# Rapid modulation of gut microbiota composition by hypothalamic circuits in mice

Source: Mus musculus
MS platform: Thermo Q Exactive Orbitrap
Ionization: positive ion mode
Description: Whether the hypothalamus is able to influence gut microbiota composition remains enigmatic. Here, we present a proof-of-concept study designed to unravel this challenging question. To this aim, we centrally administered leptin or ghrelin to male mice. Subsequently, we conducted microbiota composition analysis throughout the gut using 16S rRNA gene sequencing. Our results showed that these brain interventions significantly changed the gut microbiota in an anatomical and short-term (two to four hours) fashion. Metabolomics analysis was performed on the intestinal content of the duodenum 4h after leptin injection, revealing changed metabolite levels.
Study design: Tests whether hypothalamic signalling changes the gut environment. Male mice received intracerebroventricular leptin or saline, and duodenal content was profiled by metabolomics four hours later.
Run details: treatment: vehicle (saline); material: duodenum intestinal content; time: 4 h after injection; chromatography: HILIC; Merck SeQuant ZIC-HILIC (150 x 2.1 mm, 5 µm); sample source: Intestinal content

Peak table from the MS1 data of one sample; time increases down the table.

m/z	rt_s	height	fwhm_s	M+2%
264.1684	827	6.8e4	13	-
437.2505	830	8.2e5	19	-
114.0625	830	4.7e5	26	-
684.2552	830	3.3e5	16	-
689.2109	830	1.5e5	16	-
403.2657	830	6.7e4	16	-
374.1821	833	2.6e5	16	-
409.2442	833	1.6e5	13	-
702.3924	833	7.8e4	32	-
419.2398	833	7.3e4	16	-
451.2656	833	5.1e4	19	-
193.0819	837	8.1e5	13	-
123.0553	837	8.1e5	16	-
345.2493	837	7.4e5	26	-
234.1083	837	7.0e5	13	-
560.3190	837	3.5e5	26	-
351.7000	837	1.9e5	32	-
294.1293	837	1.7e5	13	-
553.3095	837	1.5e5	13	-
92.1103	837	3.5e4	22	-
62.0603	840	6.9e5	58	-
359.2400	840	1.5e5	16	-
371.2649	840	1.5e5	19	-
303.1449	840	1.2e5	13	-
245.1858	840	1.0e5	16	-
411.2347	840	9.9e4	39	-
81.0337	840	6.3e4	148	-
181.0719	840	3.9e4	26	-
302.2183	843	4.1e5	13	-
340.1976	843	2.3e5	19	-
107.9669	843	2.1e5	38	-
360.1662	843	1.2e5	22	-
90.9766	843	9.5e4	48	-
114.0578	843	7.9e4	186	-
209.9460	843	7.8e4	48	-
103.9553	843	3.6e4	19	-
123.0552	846	9.2e5	16	-
136.0482	846	5.9e5	58	-
387.2711	846	3.1e5	16	-
470.3081	846	1.4e5	13	-
391.2364	846	1.3e5	16	-
360.2684	846	1.2e5	29	-
348.0700	846	1.0e5	61	-
255.1336	846	9.4e4	19	-
145.9855	846	4.5e4	144	-
123.9408	846	4.4e4	19	-
199.9752	846	4.1e4	29	-
396.3103	846	3.8e4	55	-
256.1752	846	3.8e4	48	-
363.2056	850	4.8e5	13	-
375.2598	850	3.2e5	13	-
220.0926	850	3.1e5	13	-
456.2926	850	2.8e5	19	-
460.3125	850	1.9e5	16	-
228.6499	850	9.6e4	16	-
114.0742	850	8.3e4	151	-
405.2273	850	8.3e4	16	-
142.1168	850	7.0e4	115	-
132.0966	850	6.8e4	32	-
106.0685	850	6.8e4	193	-
204.0867	850	6.5e4	190	-
223.9883	850	5.6e4	48	-
158.9640	850	4.8e4	45	-
219.1338	850	4.0e4	32	-
195.0876	850	3.7e4	42	-
614.3869	853	4.8e5	13	-
441.2453	853	3.3e5	13	-
545.3393	853	9.1e4	13	-
485.3081	853	7.7e4	13	-
486.3026	853	5.9e4	19	-
80.9479	853	4.4e4	32	-
100.0505	853	4.3e4	29	-
159.0917	853	3.6e4	51	-
61.0399	856	4.0e5	254	-
545.3040	856	2.8e5	13	-
584.3763	856	2.6e5	13	-
83.0806	856	2.4e5	67	-
482.2719	856	2.2e5	13	-
114.0988	856	2.0e5	70	-
292.6917	856	1.4e5	13	-
442.2769	856	1.4e5	19	-
306.2788	856	1.2e5	196	-
132.1070	856	8.2e4	29	-
427.2297	856	7.6e4	19	-
142.0264	856	6.2e4	93	-
114.0786	856	5.7e4	55	-
143.1179	856	5.6e4	183	-
81.0643	856	5.4e4	141	-
378.1614	856	5.0e4	22	-
81.0481	856	4.9e4	48	-
97.0635	856	4.2e4	64	-
95.0635	856	3.9e4	26	-
684.2554	859	1.1e6	13	-
345.2493	859	6.6e5	13	-
342.1557	859	3.5e5	13	-
689.2107	859	2.8e5	13	-
430.2771	859	2.7e5	13	-
506.2751	859	2.7e5	13	-
468.2562	859	2.5e5	13	-
389.2498	859	1.9e5	13	-
